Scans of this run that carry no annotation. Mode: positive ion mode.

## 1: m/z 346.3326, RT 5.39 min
very strong: 346.3336 | strong: 327.2003 | medium: 317.9364, 186.1654, 307.1383, 284.2957, 328.2055, 328.2541, 146.1190, 136.0632

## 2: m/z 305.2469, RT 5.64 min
very strong: 305.2468, 266.2752, 269.1684, 303.2315, 265.1340, 101.0020, 147.1184, 121.0328, 207.1355, 290.1564

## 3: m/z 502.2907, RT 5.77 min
very strong: 363.2912, 502.2949, 459.2531 | strong: 120.9694, 364.2948, 241.1346, 253.1470 | medium: 489.8951, 368.8881, 412.7853

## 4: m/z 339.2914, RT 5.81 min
very strong: 339.2921 | strong: 136.0679 | medium: 95.0846, 149.1349, 165.0986, 259.0770, 337.2390, 265.2694, 193.1223, 206.0719

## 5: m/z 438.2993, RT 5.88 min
very strong: 438.3001 | strong: 420.2902 | medium: 284.2938, 266.2870, 356.1940, 364.2634, 397.2758, 395.2647, 201.9866, 294.1749

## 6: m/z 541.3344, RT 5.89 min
very strong: 519.0114, 146.9850, 498.4907, 475.2103, 339.2922, 514.2584, 402.2655, 497.2613, 400.7646, 239.1466

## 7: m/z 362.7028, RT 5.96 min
very strong: 362.7014 | strong: 183.1043, 343.2526, 342.2491 | medium: 321.1148, 354.1998, 357.2346, 360.2602, 143.1719, 360.1850

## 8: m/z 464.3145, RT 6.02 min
very strong: 464.3165 | strong: 446.3021 | medium: 292.2996, 447.3125, 293.3076, 364.2574, 310.3096, 448.3130, 422.2820, 423.2849

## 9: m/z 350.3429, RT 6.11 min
very strong: 350.3465 | medium: 310.0557, 182.2028, 250.8768, 301.1857, 332.1937, 341.1090, 253.0394, 279.9348, 311.2687

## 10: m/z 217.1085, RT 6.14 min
very strong: 217.1064 | medium: 215.0894, 154.1113, 194.0992, 203.1472, 133.9394, 162.8415, 202.0007, 206.8035, 168.9227

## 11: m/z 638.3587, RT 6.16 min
very strong: 636.3882, 636.4197 | strong: 635.3731, 184.0725, 635.4251, 614.7209, 595.1678, 452.7449, 457.3484, 494.4886

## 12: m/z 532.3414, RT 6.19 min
very strong: 391.3213, 532.3429 | strong: 389.3040, 301.1383, 390.3003 | medium: 392.3238, 390.6776, 258.9521, 184.0843, 529.6376

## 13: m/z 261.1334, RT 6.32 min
very strong: 261.1335 | medium: 259.1209, 219.2208, 221.9948, 245.2786, 134.8502, 118.9239, 258.7089, 194.9119, 207.0524

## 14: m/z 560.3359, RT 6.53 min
very strong: 419.3157 | strong: 417.3373, 133.0891 | medium: 260.0896, 351.7446, 201.1281, 324.7534, 420.3155, 500.2239, 339.1831

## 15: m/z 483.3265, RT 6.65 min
very strong: 481.2625, 465.3138, 464.3186 | strong: 421.2783, 421.7928, 339.2188, 341.3085, 399.7442, 257.8906, 134.1098

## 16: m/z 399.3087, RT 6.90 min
very strong: 399.3105 | medium: 184.1274, 131.0934, 355.8187, 348.0167, 351.3456, 396.2246, 121.0656, 360.2370, 239.1927

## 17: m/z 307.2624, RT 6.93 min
very strong: 305.1593 | medium: 307.2612, 219.1814, 147.0122, 174.1456, 226.1840, 266.2913, 175.1128, 157.0013, 224.1694

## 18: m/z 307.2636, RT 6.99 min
very strong: 305.1595 | medium: 307.2627, 236.1784, 89.1035, 130.0956, 184.8812, 243.8850, 289.8278, 305.1914, 237.9147

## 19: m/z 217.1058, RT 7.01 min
very strong: 217.1059 | medium: 215.0941, 200.8602, 135.9379, 215.1436, 116.9475, 199.1500, 198.1436 | weak: 214.7499, 116.1102

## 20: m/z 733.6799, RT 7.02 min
very strong: 378.3348 | medium: 379.3376, 184.0742, 729.4440, 666.7540, 396.7949, 379.0189, 726.6104, 389.2518, 726.4818

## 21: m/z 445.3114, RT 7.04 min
very strong: 427.2994, 324.2726, 445.3131 | strong: 303.2361, 342.2856, 184.0751, 142.0294, 325.2817, 443.3184, 425.2872

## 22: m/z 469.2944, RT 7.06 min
very strong: 469.2885 | strong: 398.7796, 359.2071 | medium: 337.2554, 133.0891, 318.7489, 140.9034, 448.3246, 215.0677, 310.1677

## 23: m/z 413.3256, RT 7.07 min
very strong: 413.3266 | medium: 339.2234, 269.1976, 411.3190, 358.2427, 369.3733, 272.1657, 284.0966, 285.1805, 390.0645

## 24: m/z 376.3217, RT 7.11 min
very strong: 376.3179 | strong: 184.0750, 269.2858, 311.2757, 374.2133, 140.9884, 315.2148, 187.0184, 303.2361, 102.9199

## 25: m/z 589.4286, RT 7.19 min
very strong: 589.4322 | strong: 392.2997, 184.0829, 579.8803 | medium: 445.1758, 414.7514, 459.8316, 281.0840, 201.1159, 414.8648

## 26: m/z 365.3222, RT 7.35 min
very strong: 365.3220 | strong: 157.1042, 121.1050, 130.0775, 107.0897, 109.1059, 350.3416 | medium: 197.1352, 241.1932, 128.0619

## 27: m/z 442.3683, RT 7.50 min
very strong: 442.3674 | strong: 427.3060, 324.2750 | medium: 294.2703, 356.1526, 188.0234, 143.0862, 397.2308, 440.1487, 374.7598

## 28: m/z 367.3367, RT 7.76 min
very strong: 367.3367, 365.3314 | strong: 321.1218, 184.0747, 173.1349, 365.1429 | medium: 145.1065, 158.1147, 241.1901, 151.9461

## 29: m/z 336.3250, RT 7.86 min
very strong: 262.2496, 328.7657, 227.1272, 321.3155, 100.0825, 184.0822, 307.6995, 319.3069, 241.9598, 308.2091

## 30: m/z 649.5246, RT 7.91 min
very strong: 184.0749 | strong: 406.3299, 647.5103, 472.2361, 647.4500, 455.2664, 591.6548 | medium: 380.1504, 609.0822, 615.3520

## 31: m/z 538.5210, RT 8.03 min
very strong: 538.5248 | strong: 536.3345 | medium: 286.0880, 535.8003, 256.2577, 338.0191, 475.2274, 359.1881, 417.0593, 254.1510

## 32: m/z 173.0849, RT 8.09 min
very strong: 173.0813 | strong: 171.0652 | medium: 155.1104, 133.9301, 135.1205, 144.0800, 131.0729, 125.1347, 171.1505, 116.9733

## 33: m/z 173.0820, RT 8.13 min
very strong: 173.0805 | medium: 171.0641, 171.1349, 118.0168, 127.0779, 171.2182, 113.9429, 135.9263, 110.9522, 118.9716

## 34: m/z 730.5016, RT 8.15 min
very strong: 730.5064 | strong: 573.4868, 714.5131, 728.4716, 311.2595, 368.2387, 715.5084, 192.1477, 139.1147, 395.2986

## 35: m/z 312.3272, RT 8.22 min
very strong: 312.3287 | strong: 164.1588 | medium: 279.1731, 251.1413, 280.1643, 289.1711, 181.8941, 310.3148, 122.1095, 310.1606

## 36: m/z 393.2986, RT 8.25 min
very strong: 393.3013 | strong: 149.0258 | medium: 167.0352, 248.0838, 361.8090, 390.3040, 368.1624, 176.8938, 223.0985, 308.1707

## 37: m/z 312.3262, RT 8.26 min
very strong: 312.3288 | medium: 216.8477, 273.2068, 193.1470, 271.0707, 239.9222, 196.1356, 275.2819, 275.1994, 279.1709

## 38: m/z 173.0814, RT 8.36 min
very strong: 173.0800 | medium: 155.0707, 124.0424, 116.0630, 92.1021

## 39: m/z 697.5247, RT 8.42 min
very strong: 697.5300 | strong: 184.0772, 694.5612, 125.0012 | medium: 638.4510, 175.1180, 557.9207, 364.2658, 695.8041, 321.2501

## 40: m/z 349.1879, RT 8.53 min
very strong: 349.1852 | medium: 347.1736, 262.9006 | weak: 161.0241, 307.8041, 266.9375, 210.1952, 232.0667, 109.0851, 185.0813

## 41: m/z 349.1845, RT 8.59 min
very strong: 349.1851 | medium: 304.2630 | weak: 168.1790, 342.1492, 153.1621, 347.3120, 347.1721, 75.1041, 247.0479, 285.0561

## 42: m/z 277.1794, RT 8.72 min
very strong: 277.1760 | strong: 275.1105 | medium: 259.1126, 261.9018, 275.1598, 255.0778, 219.1765, 274.8794, 219.0617, 260.1183

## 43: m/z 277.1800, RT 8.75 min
very strong: 277.1792 | medium: 275.1508, 233.0829, 212.0187, 234.1378, 275.1122, 149.0206, 165.1260, 259.1120, 145.9770

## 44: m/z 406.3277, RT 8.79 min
very strong: 406.3306 | medium: 360.3206, 404.2079, 361.3246, 404.6975, 355.1847, 396.0384, 204.8202, 285.0863, 345.8271

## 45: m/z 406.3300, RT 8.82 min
very strong: 406.3293 | medium: 386.3701, 360.3250, 404.1928, 368.3398, 321.2144, 78.9846, 250.1809, 404.7001, 255.2112

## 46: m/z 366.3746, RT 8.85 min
very strong: 366.3698 | strong: 350.3488, 335.0854, 330.3111, 364.3103 | medium: 240.2766, 349.3595, 198.1883, 298.3067, 332.3339

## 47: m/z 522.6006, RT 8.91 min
very strong: 522.5999 | medium: 508.2003, 200.9982, 146.9736, 269.7526, 500.2593, 507.4787, 519.8028, 439.2530, 502.3657

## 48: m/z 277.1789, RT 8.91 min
very strong: 277.1789 | medium: 275.1096, 259.1235, 80.9303, 170.1657, 111.0465, 258.2579, 257.0989, 196.7935, 275.1532

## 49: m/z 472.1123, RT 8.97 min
very strong: 472.1054, 470.2282, 172.1185, 452.8335, 469.2324, 451.7971, 453.3647, 202.9543, 429.9897 | strong: 452.3004

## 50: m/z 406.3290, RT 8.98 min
very strong: 406.3324 | strong: 360.3253 | medium: 361.3312, 404.2122, 221.1783, 368.3761, 393.3277, 181.0474, 339.2261, 251.1319

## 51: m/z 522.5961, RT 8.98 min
very strong: 522.5960 | medium: 379.2473, 255.2461, 207.0380, 520.5034, 393.1896, 221.1420, 265.1208, 357.2531, 479.1857

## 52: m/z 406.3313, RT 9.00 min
very strong: 406.3323 | strong: 360.3257 | medium: 367.3394, 404.7544, 366.7402, 404.6990, 375.2604, 124.0934, 245.8613, 395.8326

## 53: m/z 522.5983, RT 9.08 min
very strong: 522.5972 | strong: 481.1819, 271.3151, 127.1586, 369.2470 | medium: 102.0641, 379.7626, 125.0012, 133.0844, 300.2956

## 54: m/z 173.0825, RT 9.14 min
very strong: 173.0810 | medium: 144.8234, 171.0647, 111.0842, 79.9990, 133.9785, 171.1453, 116.9755

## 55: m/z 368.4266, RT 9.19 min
very strong: 368.4268 | medium: 217.1934, 119.0888, 241.2271, 97.0672, 350.3502, 311.3071, 249.2191, 187.1081, 271.2410

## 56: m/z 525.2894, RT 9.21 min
very strong: 522.5951, 523.6010 | strong: 525.2875 | medium: 523.4893, 388.2477, 522.2614, 521.9545, 162.9175, 184.0707, 218.1501

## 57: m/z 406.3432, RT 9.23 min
very strong: 360.3297 | medium: 285.1669, 351.1553, 404.2565, 206.1489, 404.7064, 159.0339, 160.8904, 123.8498, 283.2607

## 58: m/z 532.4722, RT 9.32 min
very strong: 532.4707 | medium: 530.3852, 351.1814, 314.2443, 309.9084, 375.3374, 476.4466, 417.7867, 529.8867, 184.0733

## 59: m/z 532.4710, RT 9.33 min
very strong: 532.4697 | medium: 529.3916, 261.1201, 390.7481, 367.8838, 392.7322, 411.3839, 530.4225, 332.2188, 392.2948

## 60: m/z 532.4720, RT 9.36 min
very strong: 532.4746 | medium: 529.3725, 530.3648, 504.1550, 323.1816, 395.2076, 524.0514, 530.4019, 199.1667, 333.2056

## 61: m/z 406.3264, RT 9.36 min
very strong: 406.3307 | strong: 360.3256 | medium: 361.3258, 339.2295, 109.1058, 307.1612, 367.3537, 195.1313, 404.2021, 345.7494

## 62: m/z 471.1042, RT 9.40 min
very strong: 471.1058 | strong: 469.3325 | medium: 116.0557, 172.1167, 469.3936, 267.1650, 340.7746, 362.0927, 114.0660, 178.9047

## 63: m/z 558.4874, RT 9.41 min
very strong: 558.4858 | medium: 277.1098, 380.2472, 399.7559, 170.1605, 107.0505, 124.9901, 393.2448, 306.2149, 444.3115

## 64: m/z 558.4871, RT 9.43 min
very strong: 558.4856 | medium: 444.3824, 128.9682, 510.8357, 221.0296, 411.2668, 163.0902, 373.1288, 498.4902, 445.4064

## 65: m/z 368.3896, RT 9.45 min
very strong: 368.3929 | strong: 295.2195, 249.1971, 338.2860, 353.2157, 242.9601, 234.2443 | medium: 366.1719, 303.2844, 347.0599

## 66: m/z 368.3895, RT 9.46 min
very strong: 368.3903 | medium: 300.7610, 239.0879, 333.3182, 217.2051, 321.1253, 193.1995, 183.1624, 299.2796, 366.3099

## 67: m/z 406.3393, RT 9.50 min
very strong: 360.3233, 250.1808 | strong: 361.3338, 404.7050, 179.0936, 263.1876, 354.6788, 220.1700, 121.0874, 359.8028

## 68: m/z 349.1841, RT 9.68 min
very strong: 349.1852 | weak: 347.1732, 304.2598, 174.9101, 218.2293, 220.7429, 176.1591, 241.0201, 181.8591, 269.1844

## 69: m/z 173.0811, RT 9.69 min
very strong: 173.0815 | medium: 108.9646, 171.0646, 158.0946, 171.1493, 129.9662, 122.0787, 166.1499, 125.1324

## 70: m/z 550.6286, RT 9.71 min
very strong: 550.6331 | strong: 298.3495 | medium: 511.2784, 548.3568, 413.2659, 520.3787, 263.2231, 527.9959, 397.2702, 548.9087

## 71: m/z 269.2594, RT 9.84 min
very strong: 269.2599 | medium: 198.8916, 254.2406, 100.0774, 156.1773, 181.2267, 237.1941, 211.1104, 198.0762, 255.1984

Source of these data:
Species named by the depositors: Homo sapiens
Instrument: maXis
Preparation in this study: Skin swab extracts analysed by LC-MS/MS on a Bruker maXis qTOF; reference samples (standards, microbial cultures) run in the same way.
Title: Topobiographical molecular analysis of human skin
